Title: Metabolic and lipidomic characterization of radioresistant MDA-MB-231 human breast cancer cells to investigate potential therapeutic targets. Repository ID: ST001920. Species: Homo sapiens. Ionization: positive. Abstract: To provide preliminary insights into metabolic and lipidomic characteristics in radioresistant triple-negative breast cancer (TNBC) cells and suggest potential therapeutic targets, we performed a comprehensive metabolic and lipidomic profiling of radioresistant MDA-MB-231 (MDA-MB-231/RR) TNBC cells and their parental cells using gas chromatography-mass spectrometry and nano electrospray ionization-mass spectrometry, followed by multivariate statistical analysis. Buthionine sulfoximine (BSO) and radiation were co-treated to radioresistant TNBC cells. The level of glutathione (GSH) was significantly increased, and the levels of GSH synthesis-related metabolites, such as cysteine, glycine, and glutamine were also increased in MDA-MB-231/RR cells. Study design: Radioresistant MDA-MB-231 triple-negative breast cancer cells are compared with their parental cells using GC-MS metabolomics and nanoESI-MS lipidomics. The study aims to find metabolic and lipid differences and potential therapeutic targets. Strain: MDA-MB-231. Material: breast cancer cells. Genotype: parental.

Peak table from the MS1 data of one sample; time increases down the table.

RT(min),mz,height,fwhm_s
1.85,831.1,1.7e4,1
1.85,809.5,1.7e4,6
1.86,590.6,1.9e4,12
1.86,835.4,1.7e4,9
1.86,576.3,2.5e4,8
1.86,613.2,2.5e4,9
1.86,585.1,2.3e4,6
1.86,641.1,1.9e4,6
1.86,580.0,1.7e4,3
1.86,633.3,1.6e4,2
1.86,622.3,1.6e4,2
1.86,780.5,1.9e4,7
1.86,1071.9,1.8e4,9
1.86,1036.8,1.8e4,3
1.86,731.9,1.8e4,2
1.86,639.1,1.7e4,5
1.86,590.2,1.7e4,2
1.86,759.7,2.9e4,3
1.86,1014.6,2.7e4,4
1.86,774.7,2.4e4,11
1.86,532.2,2.4e4,4
1.86,824.4,2.0e4,7
1.86,719.6,2.0e4,10
1.86,824.5,2.0e4,8
1.86,792.6,2.0e4,4
1.86,763.5,1.9e4,3
1.86,985.8,1.8e4,4
1.86,628.0,1.8e4,6
1.86,671.3,1.7e4,6
1.86,782.7,2.9e4,3
1.86,796.3,1.7e4,3
1.86,744.5,1.7e4,6
1.86,1027.9,1.6e4,3
1.87,784.9,3.3e4,2
1.87,704.3,2.2e4,2
1.87,642.1,1.8e4,8
1.87,1037.3,1.8e4,2
1.87,624.5,1.9e4,7
1.87,596.9,1.6e4,1
1.87,609.0,2.7e4,3
